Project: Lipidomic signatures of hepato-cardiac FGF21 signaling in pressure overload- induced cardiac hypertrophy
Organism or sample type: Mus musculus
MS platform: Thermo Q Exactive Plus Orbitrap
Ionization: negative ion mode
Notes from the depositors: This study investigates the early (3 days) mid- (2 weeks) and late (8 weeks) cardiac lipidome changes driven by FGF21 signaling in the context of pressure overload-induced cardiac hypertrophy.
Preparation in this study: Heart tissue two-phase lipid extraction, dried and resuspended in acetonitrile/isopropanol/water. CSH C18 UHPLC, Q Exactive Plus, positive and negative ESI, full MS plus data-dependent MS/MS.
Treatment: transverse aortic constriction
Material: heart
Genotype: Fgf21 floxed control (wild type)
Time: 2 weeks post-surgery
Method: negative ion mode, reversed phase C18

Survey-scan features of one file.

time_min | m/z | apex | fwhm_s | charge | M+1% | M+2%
7.79 | 593.0437 | 7.5e4 | 34 | - | - | -
7.79 | 527.0153 | 6.5e4 | 30 | - | - | -
7.79 | 655.0227 | 6.5e4 | 8 | - | - | -
7.79 | 224.9979 | 6.4e4 | 24 | - | - | -
7.79 | 671.0356 | 6.3e4 | 16 | - | - | -
7.80 | 792.5464 | 2.4e5 | 15 | - | - | -
7.80 | 863.4374 | 1.2e5 | 10 | - | - | -
7.80 | 856.5988 | 1.1e5 | 9 | - | - | -
7.80 | 353.0049 | 9.5e4 | 31 | - | - | -
7.80 | 653.0449 | 8.5e4 | 31 | - | - | -
7.80 | 164.9957 | 7.2e4 | 38 | - | - | -
7.80 | 639.0289 | 7.1e4 | 25 | - | - | -
7.80 | 591.0476 | 7.1e4 | 38 | - | - | -
7.81 | 782.5348 | 1.4e5 | 10 | 1 | 61 | -
7.82 | 473.2829 | 1.2e5 | 26 | - | - | -
7.82 | 577.0320 | 7.7e4 | 26 | - | - | -
7.82 | 539.0349 | 7.4e4 | 37 | - | - | -
7.82 | 361.0138 | 6.8e4 | 15 | - | - | -
7.83 | 911.5666 | 2.1e5 | 10 | 1 | 51 | -
7.83 | 736.5517 | 9.8e4 | 8 | - | - | -
7.83 | 559.0415 | 8.3e4 | 11 | - | - | -
7.83 | 643.0233 | 6.5e4 | 4 | - | - | -
7.83 | 228.9924 | 6.4e4 | 4 | - | - | -
7.84 | 381.0200 | 9.9e4 | 15 | - | - | -
7.84 | 888.4505 | 9.8e4 | 6 | - | - | -
7.84 | 263.0149 | 6.4e4 | 9 | - | - | -
7.86 | 363.0295 | 7.9e4 | 8 | - | - | -
7.86 | 509.0442 | 7.3e4 | 16 | - | - | -
7.86 | 180.9907 | 7.2e4 | 10 | - | - | -
7.87 | 793.5491 | 1.1e5 | 4 | - | - | -
7.89 | 568.4951 | 1.5e5 | 7 | - | - | -
7.90 | 890.4653 | 1.3e5 | 10 | 1 | 59 | -
7.90 | 876.4693 | 9.8e4 | 4 | - | - | -
7.90 | 583.0223 | 7.5e4 | 6 | - | - | -
7.90 | 641.0257 | 6.7e4 | 19 | - | - | -
7.91 | 1498.0448 | 1.1e5 | 9 | - | - | -
7.91 | 760.5295 | 9.1e4 | 16 | - | - | -
7.91 | 800.5559 | 7.8e4 | 10 | - | - | -
7.92 | 745.8429 | 1.5e5 | 9 | 1 | 52 | -
7.92 | 293.1763 | 1.1e5 | 63 | - | - | -
7.92 | 202.9388 | 9.5e4 | 10 | - | - | -
7.92 | 445.0321 | 8.5e4 | 44 | - | - | -
7.92 | 531.0274 | 7.1e4 | 5 | - | - | -
7.92 | 517.0317 | 6.6e4 | 5 | - | - | -
7.93 | 892.4051 | 2.1e5 | 9 | - | - | -
7.93 | 519.0270 | 6.4e4 | 5 | - | - | -
7.95 | 850.4470 | 2.1e5 | 5 | - | - | -
7.95 | 747.1880 | 1.4e5 | 9 | 1 | 47 | -
7.95 | 745.8499 | 8.3e4 | 12 | - | - | -
7.95 | 607.0592 | 6.9e4 | 19 | - | - | -
7.95 | 173.0807 | 6.3e4 | 15 | - | - | -
7.96 | 339.2003 | 1.2e5 | 16 | - | - | -
7.96 | 171.0188 | 1.0e5 | 24 | - | - | -
7.96 | 673.0320 | 7.5e4 | 8 | - | - | -
7.96 | 637.0332 | 6.7e4 | 28 | - | - | -
7.96 | 327.2335 | 6.7e4 | 13 | - | - | -
7.97 | 159.9775 | 1.9e5 | 42 | - | - | -
7.97 | 890.4039 | 1.6e5 | 10 | - | - | -
7.97 | 311.1692 | 1.6e5 | 6 | - | - | -
7.97 | 893.4079 | 1.0e5 | 9 | 1 | 80 | -
7.97 | 839.5906 | 1.0e5 | 15 | - | - | -
7.97 | 865.4126 | 1.0e5 | 8 | - | - | -
7.97 | 603.0479 | 9.3e4 | 13 | - | - | -
7.97 | 792.5685 | 8.8e4 | 16 | - | - | -
7.97 | 557.0255 | 8.3e4 | 47 | - | - | -
7.97 | 659.0363 | 8.0e4 | 5 | - | - | -
7.97 | 477.0380 | 7.9e4 | 17 | - | - | -
7.97 | 609.0389 | 7.9e4 | 21 | - | - | -
7.99 | 814.5015 | 2.2e5 | 13 | 1 | 55 | -
7.99 | 889.4051 | 1.3e5 | 11 | - | - | -
7.99 | 600.5217 | 1.1e5 | 11 | - | - | -
7.99 | 202.9964 | 6.9e4 | 4 | - | - | -
7.99 | 563.0166 | 6.6e4 | 29 | - | - | -
7.99 | 629.0252 | 6.6e4 | 13 | - | - | -
7.99 | 449.0239 | 6.3e4 | 12 | - | - | -
7.99 | 885.5511 | 6.3e4 | 12 | - | - | -
8.00 | 891.4068 | 1.5e5 | 13 | - | - | -
8.00 | 235.0031 | 7.5e4 | 28 | - | - | -
8.00 | 705.0582 | 6.9e4 | 4 | - | - | -
8.01 | 156.9798 | 2.4e5 | 64 | - | - | -
8.01 | 1489.0463 | 1.6e5 | 8 | 1 | 39 | -
8.01 | 267.0099 | 1.0e5 | 38 | - | - | -
8.01 | 661.0316 | 8.6e4 | 39 | - | - | -
8.01 | 427.0215 | 7.3e4 | 4 | - | - | -
8.01 | 363.0294 | 7.3e4 | 13 | - | - | -
8.01 | 675.0475 | 6.9e4 | 13 | - | - | -
8.03 | 443.0165 | 8.4e4 | 15 | - | - | -
8.03 | 230.9881 | 8.1e4 | 17 | - | - | -
8.03 | 397.0129 | 7.1e4 | 7 | - | - | -
8.03 | 717.0571 | 6.8e4 | 13 | - | - | -
8.03 | 565.0320 | 6.4e4 | 19 | - | - | -
8.04 | 367.0042 | 8.8e4 | 6 | - | - | -
8.04 | 425.0257 | 7.8e4 | 6 | - | - | -
8.04 | 501.0368 | 7.3e4 | 9 | - | - | -
8.04 | 331.0227 | 7.1e4 | 20 | - | - | -
8.04 | 555.0294 | 6.5e4 | 35 | - | - | -
8.05 | 848.5814 | 2.8e5 | 13 | 1 | 59 | -
8.05 | 1488.0430 | 1.3e5 | 9 | - | - | -
8.05 | 245.0040 | 9.1e4 | 15 | - | - | -
8.05 | 317.0069 | 7.9e4 | 40 | - | - | -
8.05 | 607.0226 | 7.4e4 | 11 | - | - | -
8.05 | 453.0187 | 7.0e4 | 6 | - | - | -
8.05 | 573.0199 | 6.5e4 | 8 | - | - | -
8.05 | 925.4746 | 6.5e4 | 6 | - | - | -
8.06 | 925.4536 | 1.7e5 | 8 | 1 | 52 | -
8.06 | 154.9913 | 9.0e4 | 11 | - | - | -
8.06 | 593.0432 | 6.9e4 | 7 | - | - | -
8.06 | 553.0508 | 6.7e4 | 8 | - | - | -
8.06 | 789.5561 | 6.6e4 | 5 | - | - | -
8.07 | 527.0349 | 7.6e4 | 72 | - | - | -
8.07 | 687.0298 | 7.4e4 | 12 | - | - | -
8.07 | 641.0450 | 7.2e4 | 35 | - | - | -
8.07 | 467.0146 | 7.0e4 | 30 | - | - | -
8.07 | 459.0476 | 6.5e4 | 10 | - | - | -
8.07 | 719.0361 | 6.5e4 | 7 | - | - | -
8.09 | 743.5342 | 2.1e5 | 10 | - | - | -
8.09 | 808.5506 | 1.1e5 | 10 | - | - | -
8.09 | 889.4539 | 1.0e5 | 10 | - | - | -
8.09 | 901.5728 | 8.7e4 | 10 | - | - | -
8.09 | 509.0246 | 8.6e4 | 11 | - | - | -
8.09 | 157.8997 | 8.3e4 | 19 | - | - | -
8.09 | 320.9982 | 6.4e4 | 7 | - | - | -
8.09 | 685.0335 | 6.4e4 | 13 | - | - | -
8.09 | 725.0451 | 6.3e4 | 5 | - | - | -
8.11 | 577.0322 | 7.8e4 | 38 | - | - | -
8.11 | 321.0180 | 7.4e4 | 5 | - | - | -
8.11 | 220.9837 | 7.3e4 | 33 | - | - | -
8.11 | 230.9879 | 6.9e4 | 3 | - | - | -
8.11 | 780.5373 | 6.4e4 | 8 | - | - | -
8.11 | 505.0330 | 6.3e4 | 14 | - | - | -
8.13 | 689.0451 | 8.1e4 | 7 | - | - | -
8.13 | 475.0226 | 7.4e4 | 13 | - | - | -
8.13 | 495.0288 | 7.3e4 | 34 | - | - | -
8.13 | 285.0006 | 7.2e4 | 37 | - | - | -
8.13 | 625.0504 | 6.8e4 | 11 | - | - | -
8.13 | 541.0508 | 6.6e4 | 16 | - | - | -
8.14 | 856.5989 | 1.5e5 | 13 | - | - | -
8.14 | 915.4216 | 8.8e4 | 11 | - | - | -
8.14 | 399.0104 | 7.3e4 | 28 | - | - | -
8.14 | 569.0244 | 7.1e4 | 33 | - | - | -
8.14 | 773.2363 | 7.0e4 | 9 | - | - | -
8.15 | 916.4208 | 1.1e5 | 8 | 1 | 63 | 98
8.15 | 762.5665 | 8.5e4 | 18 | - | - | -
8.15 | 677.0258 | 7.8e4 | 11 | - | - | -
8.15 | 811.5336 | 7.3e4 | 16 | - | - | -
8.15 | 912.4212 | 6.8e4 | 4 | - | - | -
8.15 | 649.0325 | 6.8e4 | 22 | - | - | -
8.15 | 187.9408 | 6.7e4 | 28 | - | - | -
8.15 | 669.0397 | 6.6e4 | 18 | - | - | -
8.16 | 840.5170 | 2.2e5 | 15 | 1 | 53 | -
8.16 | 816.5566 | 7.4e4 | 11 | - | - | -
8.16 | 485.0251 | 6.9e4 | 20 | - | - | -
8.16 | 549.0380 | 6.7e4 | 45 | - | - | -
8.16 | 161.9124 | 6.7e4 | 22 | - | - | -
8.16 | 435.0079 | 6.5e4 | 5 | - | - | -
8.18 | 734.5143 | 1.1e5 | 10 | - | - | -
8.18 | 187.0965 | 8.7e4 | 18 | - | - | -
8.18 | 605.0438 | 8.5e4 | 12 | - | - | -
8.18 | 891.4285 | 8.5e4 | 6 | - | - | -
8.18 | 559.0411 | 8.3e4 | 31 | - | - | -
8.18 | 919.4233 | 7.9e4 | 8 | - | - | -
8.18 | 539.0351 | 7.4e4 | 77 | - | - | -
8.18 | 537.0182 | 6.9e4 | 15 | - | - | -
8.19 | 776.5405 | 2.3e5 | 4 | - | - | -
8.19 | 212.9970 | 9.4e4 | 5 | - | - | -
8.19 | 529.0308 | 8.9e4 | 32 | - | - | -
8.19 | 673.0516 | 7.3e4 | 25 | - | - | -
8.19 | 627.0293 | 7.1e4 | 34 | - | - | -
8.20 | 920.4607 | 3.1e5 | 10 | - | - | -
8.20 | 595.0227 | 7.9e4 | 26 | - | - | -
8.20 | 545.0259 | 6.5e4 | 36 | - | - | -
8.20 | 385.0316 | 6.3e4 | 24 | - | - | -
8.21 | 245.0038 | 6.5e4 | 3 | - | - | -
8.21 | 297.0170 | 6.5e4 | 11 | - | - | -
8.22 | 431.0163 | 8.1e4 | 20 | - | - | -
8.22 | 202.8564 | 7.5e4 | 20 | - | - | -
8.22 | 862.5613 | 7.4e4 | 16 | - | - | -
8.22 | 609.0386 | 7.1e4 | 25 | - | - | -
8.23 | 201.8581 | 3.2e5 | 26 | - | - | -
8.23 | 902.4652 | 9.3e4 | 9 | 1 | 77 | -
8.23 | 647.0531 | 6.9e4 | 32 | - | - | -
8.23 | 525.0192 | 6.8e4 | 18 | - | - | -
8.23 | 591.0480 | 6.8e4 | 11 | - | - | -
8.24 | 245.0042 | 7.7e4 | 11 | - | - | -
8.24 | 204.9886 | 6.8e4 | 22 | - | - | -
8.24 | 471.0093 | 6.4e4 | 7 | - | - | -
8.24 | 861.4598 | 6.4e4 | 11 | - | - | -
8.24 | 260.9994 | 6.3e4 | 9 | - | - | -
8.25 | 911.4301 | 1.1e5 | 9 | - | - | -
8.25 | 561.0373 | 8.9e4 | 21 | - | - | -
8.25 | 445.0321 | 7.3e4 | 25 | - | - | -
8.25 | 509.0443 | 7.1e4 | 20 | - | - | -
8.27 | 198.8635 | 1.4e5 | 19 | - | - | -
8.27 | 365.0248 | 9.5e4 | 24 | - | - | -
8.27 | 515.0518 | 7.8e4 | 24 | - | - | -
8.27 | 230.9882 | 7.6e4 | 12 | - | - | -
8.27 | 451.0028 | 6.6e4 | 23 | - | - | -
8.28 | 547.0219 | 7.9e4 | 28 | - | - | -
8.29 | 336.9936 | 6.9e4 | 23 | - | - | -
8.30 | 848.4558 | 1.3e5 | 9 | 1 | 66 | -
